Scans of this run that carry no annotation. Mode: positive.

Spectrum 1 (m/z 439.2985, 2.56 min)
327.2125(136),
326.2104(737),
324.2320(48),
230.1592(130),
229.1555(999),
213.1285(36),
212.1469(87),
211.1458(844),
195.1097(84),
184.1531(96),
183.1498(808),
167.1281(42),
126.0554(51),
116.0710(23),
98.0606(84),
86.0960(159),
70.0659(118)

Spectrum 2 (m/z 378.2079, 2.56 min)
316.1482(120),
309.1460(541),
301.1492(92),
300.1145(105),
282.1129(109),
270.1387(87),
267.1330(116),
264.1344(83),
263.1363(87),
255.0691(124),
230.1529(253),
229.1537(999),
214.0662(87),
213.1045(137),
212.1049(919),
211.1317(102),
203.0669(318),
201.1216(102),
196.0797(107),
195.0775(260),
193.1091(78),
184.1092(488),
183.1458(144),
175.0722(279),
167.0830(517),
157.0616(484),
156.0919(122),
153.0682(89),
141.1017(96),
125.0731(299),
122.0606(109),
120.0788(196),
115.0609(151),
98.0601(72),
86.0982(456),
70.0670(430)

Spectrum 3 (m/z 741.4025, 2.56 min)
725.3719(108),
594.3270(256),
514.2975(69),
513.2826(219),
512.2810(687),
498.2800(65),
497.2675(95),
494.2876(62),
485.2946(191),
484.3006(418),
467.2693(79),
440.2539(132),
399.2186(119),
371.1985(76),
366.2219(126),
365.2167(236),
337.2283(394),
303.1465(99),
302.1549(237),
285.2062(82),
284.1385(69),
268.1622(89),
252.1407(208),
245.1304(115),
244.1268(62),
231.1117(148),
230.1140(999),
229.1478(70),
217.1328(339),
215.0839(95),
213.1003(66),
212.1030(72),
184.1533(73),
183.1547(158),
155.0833(298),
120.0807(185)

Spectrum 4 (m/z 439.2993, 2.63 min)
327.2098(25),
326.2101(90),
324.2288(54),
229.1558(168),
212.1475(75),
211.1461(999),
184.1531(76),
183.1513(888),
126.0561(26),
116.0728(91),
98.0610(28),
86.0973(103),
70.0666(96)

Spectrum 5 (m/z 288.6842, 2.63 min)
286.1859(56),
260.1204(51),
259.0626(51),
251.1505(271),
245.1582(46),
242.0642(61),
234.1177(95),
233.1531(46),
224.1576(58),
223.1558(458),
220.1424(53),
220.0100(58),
207.1381(92),
198.9282(90),
193.1276(61),
188.1291(58),
184.1636(87),
180.9342(58),
178.1363(492),
177.0712(58),
168.0294(75),
166.1263(78),
163.1168(104),
162.1008(63),
160.0783(61),
158.0624(85),
157.0844(80),
143.0797(58),
138.0654(102),
121.0442(82),
116.0719(213),
112.0914(53),
110.0714(999),
95.0602(126),
91.0577(80),
83.0611(65)

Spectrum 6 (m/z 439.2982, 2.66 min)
327.2122(23),
326.2110(140),
324.2260(76),
230.1549(30),
229.1550(271),
227.1774(21),
212.1481(140),
211.1452(999),
184.1519(89),
183.1513(916),
155.1573(27),
116.0735(121),
98.0587(45),
86.0965(144),
70.0668(100)

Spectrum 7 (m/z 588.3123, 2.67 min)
588.3104(105),
491.2660(97),
440.2470(125),
414.1718(112),
409.7274(115),
364.1217(84),
361.0994(128),
345.1865(194),
344.1815(999),
343.2021(82),
333.1580(118),
325.1938(87),
301.1606(87),
281.1214(92),
270.0833(95),
263.1457(450),
247.1256(171),
245.1276(256),
229.1169(309),
228.1103(130),
227.1045(830),
217.1365(350),
214.0664(92),
213.0876(133),
211.1379(128),
201.1125(89),
199.1098(312),
197.0898(105),
189.1186(77),
185.1549(95),
183.1468(171),
169.1356(84),
130.8859(87),
122.0676(151),
84.0458(79),
70.0652(169)

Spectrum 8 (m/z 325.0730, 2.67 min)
325.0706(108),
282.2105(86),
279.1670(69),
266.0238(69),
261.0674(80),
236.0628(94),
234.0790(77),
218.1235(75),
217.0798(72),
208.0292(89),
205.0480(97),
197.1256(72),
193.0925(100),
192.0518(158),
191.0350(340),
190.0330(999),
189.1361(86),
186.1239(66),
183.1568(89),
182.0421(69),
180.0473(127),
173.0488(108),
172.0432(609),
171.0172(72),
163.0229(69),
162.0442(66),
154.8241(97),
147.0753(66),
146.0292(479),
144.0498(127),
138.0622(122),
128.0670(86),
118.0339(102),
100.0075(75),
95.0541(94),
90.0389(102)

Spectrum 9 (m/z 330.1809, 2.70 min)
317.1863(85),
316.1577(169),
299.1606(139),
298.1550(380),
293.1073(60),
271.1004(59),
270.1652(332),
248.0715(57),
245.1309(169),
229.1223(155),
227.1054(98),
226.1302(60),
218.1405(68),
217.1341(388),
199.1182(261),
183.1141(276),
170.0978(172),
169.0983(999),
167.1056(62),
158.0528(60),
152.0892(135),
151.0920(53),
148.0321(55),
142.1002(98),
141.1041(396),
139.0903(110),
137.0755(98),
120.0834(308),
118.0825(55),
113.1076(60),
100.0713(60),
98.0603(66),
84.0449(149),
72.0822(247),
71.0710(59),
70.0664(123)

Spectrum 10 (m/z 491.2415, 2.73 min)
476.6795(77),
426.1583(96),
377.1655(96),
376.1716(484),
366.1068(64),
338.6755(82),
337.2342(93),
326.1342(98),
308.2031(64),
287.1359(106),
264.1206(69),
263.1464(149),
247.0383(64),
246.0710(114),
245.1308(476),
244.1216(64),
235.1626(66),
233.1339(69),
230.1266(77),
229.1465(189),
218.1305(88),
217.1347(999),
215.1401(82),
202.1106(85),
201.0993(210),
200.1799(80),
187.0991(88),
183.1532(72),
181.0973(64),
180.1208(64),
169.1220(64),
126.0959(72),
120.0824(210),
116.0742(173),
104.0504(80),
70.0621(88)

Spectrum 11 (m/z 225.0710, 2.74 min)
225.0706(249),
209.1289(81),
208.0588(208),
207.0561(496),
197.0638(127),
181.0802(51),
180.0629(145),
179.1685(43),
179.0582(999),
178.0311(69),
171.0622(89),
170.0600(102),
153.0447(66),
152.0528(150),
103.0321(112)

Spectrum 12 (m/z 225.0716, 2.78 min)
208.0662(76),
207.0604(311),
197.0778(68),
181.0719(28),
180.0662(98),
179.0615(999),
178.0332(43),
171.0514(40),
152.0502(69),
150.0320(40),
149.0343(35),
145.0769(56),
128.0504(40),
125.0319(53)

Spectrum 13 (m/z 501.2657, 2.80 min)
476.2507(108),
389.8103(108),
389.2316(92),
378.2193(118),
365.2227(132),
363.1674(124),
337.2232(221),
329.1786(102),
302.1521(132),
276.2550(94),
269.1418(83),
263.1317(129),
261.1232(137),
260.1007(86),
252.1410(218),
245.1316(135),
243.1074(94),
240.1729(140),
239.1286(110),
233.1315(525),
230.1146(999),
229.0937(86),
223.1116(83),
217.1333(232),
213.0886(302),
212.1222(186),
204.1408(105),
186.1243(86),
184.0766(189),
183.1515(312),
156.0959(89),
155.0804(749),
136.0792(148),
127.0930(92),
116.0689(186),
70.0679(164)

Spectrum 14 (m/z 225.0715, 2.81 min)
225.0729(55),
221.0899(43),
208.0572(40),
207.0604(308),
197.0767(70),
180.0642(175),
179.0647(999),
171.0561(66),
170.0686(48),
153.0478(48),
152.9291(45),
152.0526(86),
147.0645(52),
137.0160(45),
135.9735(53),
130.0442(50),
120.0439(50)

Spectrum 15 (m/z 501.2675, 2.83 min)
476.2588(46),
415.1957(58),
408.1955(88),
399.1982(78),
387.2092(40),
365.2190(146),
337.2234(207),
329.1830(113),
301.1916(54),
290.1470(39),
261.1267(175),
252.1386(139),
245.1321(151),
241.1741(38),
240.1685(94),
234.1379(67),
233.1293(186),
231.1147(133),
230.1154(999),
229.1021(239),
224.1426(56),
217.1342(84),
214.0855(40),
213.0877(312),
212.1362(46),
205.1346(38),
204.1425(109),
185.0823(39),
184.1488(61),
184.0776(130),
183.1506(158),
156.0831(96),
155.0824(172),
136.0768(280),
120.0830(67),
70.0661(164)

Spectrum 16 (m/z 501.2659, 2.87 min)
484.2897(88),
435.2341(78),
415.2044(107),
399.2043(82),
385.6689(90),
365.2223(120),
337.2271(441),
329.1867(151),
318.1447(109),
302.1431(101),
301.1947(248),
277.0632(80),
273.1158(90),
269.1631(97),
261.1245(344),
252.1310(130),
251.1536(128),
245.1220(174),
240.1716(168),
233.1274(300),
231.1185(139),
230.1142(999),
229.1078(210),
218.1430(134),
217.1366(208),
214.0875(130),
213.0915(183),
210.1127(92),
183.1479(222),
167.1637(78),
156.0802(88),
155.0808(441),
136.0794(449),
133.0609(84),
120.0828(130),
70.0653(453)

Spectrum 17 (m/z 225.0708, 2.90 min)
221.1090(24),
209.0607(32),
208.0591(85),
207.0561(414),
197.0724(132),
196.0805(45),
181.0807(28),
180.0648(77),
179.0636(999),
153.0531(42),
152.0530(61),
130.0417(36),
129.0551(33)

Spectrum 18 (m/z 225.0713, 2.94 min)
208.0654(61),
207.0561(374),
197.0635(44),
196.0894(42),
185.0824(44),
184.9784(30),
181.0786(147),
180.0595(66),
179.0612(999),
178.0504(45),
176.9786(56),
174.9831(31),
171.0594(38),
170.0626(97),
163.0686(36),
162.1095(47),
153.0485(44),
152.0496(130),
146.0615(47),
141.9617(50),
129.0479(56),
128.0650(53)

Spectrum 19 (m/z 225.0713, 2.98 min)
208.0587(43),
207.0575(442),
197.0705(128),
182.0769(29),
181.0760(59),
180.0660(267),
179.0631(999),
176.9869(36),
171.0618(79),
154.0481(34),
153.0488(72),
152.0510(149),
150.0321(55),
130.0416(40),
125.0462(30),
120.0439(39)

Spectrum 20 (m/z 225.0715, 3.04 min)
225.0677(158),
208.0551(129),
207.0602(280),
197.0734(173),
196.0846(33),
182.0773(44),
181.0736(74),
180.0675(172),
179.0630(999),
178.0498(35),
174.9834(27),
171.0591(59),
170.0571(64),
154.0643(34),
153.0522(69),
152.0556(178),
148.9570(31),
129.0559(39),
128.0508(26),
121.0519(39)

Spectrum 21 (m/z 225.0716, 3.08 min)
225.0703(135),
208.0653(22),
207.0560(333),
198.0870(33),
197.0779(75),
196.0890(25),
182.0853(25),
180.0670(219),
179.0623(999),
178.0429(35),
172.0525(22),
171.0711(24),
162.9950(20),
154.0479(24),
153.0576(71),
152.0518(53),
149.0264(23),
128.0503(31),
109.1036(27)

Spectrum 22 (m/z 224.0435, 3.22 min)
208.0658(87),
207.0574(241),
197.0717(23),
180.0694(30),
179.0608(999),
178.0301(28),
171.0588(23),
170.0599(37),
154.0318(28),
153.0446(25),
152.0488(31),
146.0610(20),
138.0546(37),
128.0501(68),
120.0489(79)

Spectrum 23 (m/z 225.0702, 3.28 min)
225.0723(181),
212.0472(41),
209.0045(39),
208.0652(43),
207.0550(379),
197.0676(33),
193.0921(35),
184.0743(57),
180.0655(152),
179.0601(999),
171.0670(35),
170.0540(43),
158.0525(27),
153.0468(111),
152.0598(91),
151.0404(41),
150.0394(81),
141.9612(32),
128.0573(49),
119.9597(40)

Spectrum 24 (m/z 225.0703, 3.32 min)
225.0670(121),
208.0632(109),
207.0561(385),
205.9108(22),
198.0821(23),
197.0677(90),
196.0797(32),
181.0723(43),
180.0683(94),
179.0612(999),
178.0480(24),
171.0588(90),
170.0599(48),
159.0746(25),
153.0429(33),
152.0490(89),
105.0409(26)

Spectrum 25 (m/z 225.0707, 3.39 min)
208.0576(41),
207.0560(208),
197.0717(33),
180.0648(143),
179.0622(999),
171.0572(48),
153.0457(26),
152.0500(69)

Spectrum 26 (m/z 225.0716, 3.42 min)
208.0585(49),
207.0576(336),
197.0723(81),
180.0629(168),
179.0621(999),
171.0556(25),
170.0602(32),
153.0455(40),
152.0502(53)

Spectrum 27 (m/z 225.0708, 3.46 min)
225.0682(194),
208.0607(117),
207.0547(430),
197.0704(71),
185.0870(20),
180.0637(191),
179.0612(999),
171.0556(43),
170.0616(41),
153.0460(65),
152.0496(94)

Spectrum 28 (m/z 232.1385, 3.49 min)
232.1355(890),
230.1501(90),
207.0560(49),
200.0901(53),
188.0809(160),
176.0672(196),
175.0634(999),
174.0566(66),
159.0723(49),
156.0878(45),
148.0710(60),
147.0661(280),
146.0613(303),
142.0755(43),
133.1269(75),
131.0684(53),
130.0633(66),
128.0504(64)

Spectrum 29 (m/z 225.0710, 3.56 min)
225.0717(204),
209.0880(90),
207.0589(442),
194.0948(66),
180.0574(187),
179.0602(999),
178.0313(86),
172.9651(118),
171.0675(100),
162.1255(107),
152.0457(142),
127.0570(66),
67.0543(118)

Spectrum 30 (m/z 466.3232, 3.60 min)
414.2916(111),
413.2899(270),
412.2866(600),
410.2444(82),
377.1044(76),
338.2566(257),
337.2550(999),
320.2425(227),
319.2427(395),
298.9419(66),
296.2296(93),
295.2292(136),
277.1885(161),
253.1750(82),
252.1644(91),
238.1687(68),
229.1612(165),
227.1532(319),
214.1694(107),
213.1667(181),
211.1483(101),
209.1308(97),
201.1692(97),
199.1490(126),
186.1359(93),
185.1369(144),
183.1270(86),
173.1413(66),
171.1204(202),
169.1004(152),
161.1359(76),
158.0810(95),
149.1326(120),
147.1143(82),
107.0896(165),
77.0405(74)

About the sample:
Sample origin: Pseudomonas aeruginosa
Acquired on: microTOF LC
Preparation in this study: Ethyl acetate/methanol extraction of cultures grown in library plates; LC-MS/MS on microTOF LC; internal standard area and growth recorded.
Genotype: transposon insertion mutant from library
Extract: ethyl acetate/methanol
Strain: PA14
Project: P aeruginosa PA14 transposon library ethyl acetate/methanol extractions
